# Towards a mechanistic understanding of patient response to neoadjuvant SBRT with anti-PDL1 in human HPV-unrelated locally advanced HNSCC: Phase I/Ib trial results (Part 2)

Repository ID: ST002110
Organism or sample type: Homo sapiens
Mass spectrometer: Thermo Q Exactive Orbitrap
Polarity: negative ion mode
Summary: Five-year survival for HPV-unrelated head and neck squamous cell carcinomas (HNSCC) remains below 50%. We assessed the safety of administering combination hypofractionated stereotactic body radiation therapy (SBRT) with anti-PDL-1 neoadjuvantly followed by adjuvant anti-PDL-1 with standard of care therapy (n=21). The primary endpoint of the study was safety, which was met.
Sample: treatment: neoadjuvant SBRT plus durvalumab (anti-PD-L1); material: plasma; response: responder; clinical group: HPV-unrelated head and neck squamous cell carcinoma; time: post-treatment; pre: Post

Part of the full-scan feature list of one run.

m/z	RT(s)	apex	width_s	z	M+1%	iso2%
105.959	275	6.9e3	20	-	-	-
202.072	275	5.7e3	17	-	-	-
156.997	275	5.5e3	4	-	-	-
102.063	275	5.3e3	3	-	-	-
126.935	275	4.7e3	3	-	-	-
148.039	275	4.5e3	5	-	-	-
159.939	276	5.6e3	16	-	-	-
139.075	276	5.2e3	3	-	-	-
143.035	277	8.0e3	27	-	-	-
206.897	277	5.6e3	9	-	-	-
106.003	277	5.8e3	19	-	-	-
93.000	278	7.4e3	16	-	-	-
163.025	278	5.3e3	14	-	-	-
176.057	278	4.3e3	4	-	-	-
131.035	279	1.8e4	4	-	-	-
177.859	279	5.2e3	7	-	-	-
131.081	279	5.1e3	10	-	-	-
199.097	279	4.8e3	4	-	-	-
217.072	279	4.5e3	4	-	-	-
133.059	279	4.2e3	3	-	-	-
131.045	281	1.3e4	5	-	-	-
227.830	281	5.6e3	13	-	-	-
154.086	281	5.6e3	8	-	-	-
173.056	281	5.0e3	8	-	-	-
196.901	281	5.1e3	6	-	-	-
154.935	281	5.0e3	9	-	-	-
214.948	281	5.0e3	4	-	-	-
142.995	281	4.9e3	7	-	-	-
68.994	281	4.7e3	4	-	-	-
180.972	281	4.5e3	4	-	-	-
121.059	282	4.3e3	6	-	-	-
118.950	282	7.4e3	12	-	-	-
153.091	282	6.8e3	25	-	-	-
213.149	282	6.6e3	22	-	-	-
107.037	282	6.4e3	6	-	-	-
118.028	282	5.8e3	6	-	-	-
96.983	282	5.1e3	6	-	-	-
184.072	282	5.1e3	6	-	-	-
154.013	282	4.9e3	4	-	-	-
172.061	282	4.4e3	5	-	-	-
207.088	282	3.9e3	5	-	-	-
172.105	283	4.4e3	6	-	-	-
161.937	283	4.4e3	4	-	-	-
102.063	283	4.3e3	4	-	-	-
118.925	284	3.8e4	10	-	-	-
171.076	284	6.7e3	13	-	-	-
145.097	284	4.8e3	4	-	-	-
131.045	285	8.2e3	2	-	-	-
109.022	285	4.2e3	4	-	-	-
221.067	285	5.0e3	5	-	-	-
144.073	285	3.8e3	5	-	-	-
131.035	286	1.9e4	6	-	-	-
133.014	286	6.3e3	8	-	-	-
163.025	286	5.6e3	7	-	-	-
150.001	286	4.5e3	8	-	-	-
144.065	286	4.4e3	4	-	-	-
177.859	286	4.1e3	4	-	-	-
143.035	288	5.0e3	3	-	-	-
159.939	288	4.8e3	6	-	-	-
174.040	288	4.1e3	9	-	-	-
131.035	289	1.4e4	5	-	-	-
133.998	289	5.0e3	9	-	-	-
391.021	290	5.5e3	10	-	-	-
124.954	290	4.3e3	5	-	-	-
149.936	290	4.6e3	7	-	-	-
124.003	290	4.2e3	2	-	-	-
93.000	291	5.7e3	5	-	-	-
162.055	291	5.5e3	6	-	-	-
154.927	291	5.0e3	7	-	-	-
154.013	291	4.8e3	9	-	-	-
68.994	291	4.6e3	5	-	-	-
121.014	292	5.7e3	5	-	-	-
127.995	292	5.2e3	11	-	-	-
83.049	292	4.7e3	8	-	-	-
161.937	292	4.3e3	6	-	-	-
186.077	292	3.6e3	6	-	-	-
77.013	292	3.5e3	4	-	-	-
131.035	292	1.3e4	3	-	-	-
143.035	292	7.6e3	6	-	-	-
206.897	293	4.3e3	10	-	-	-
118.925	293	3.4e4	3	-	-	-
189.041	293	3.7e3	2	-	-	-
154.086	294	4.9e3	3	-	-	-
180.925	294	4.7e3	5	-	-	-
144.044	294	4.6e3	10	-	-	-
344.999	294	4.5e3	3	-	-	-
133.998	294	4.3e3	4	-	-	-
184.072	295	3.7e3	5	-	-	-
118.925	296	3.5e4	3	-	-	-
153.041	296	5.2e3	6	-	-	-
131.035	297	1.6e4	4	-	-	-
92.963	297	5.6e3	8	-	-	-
145.024	297	4.8e3	12	-	-	-
134.023	297	4.6e3	10	-	-	-
90.932	297	3.9e3	3	-	-	-
155.081	298	4.8e3	9	-	-	-
144.073	298	3.5e3	3	-	-	-
118.925	299	3.3e4	3	-	-	-
243.909	299	5.8e3	4	-	-	-
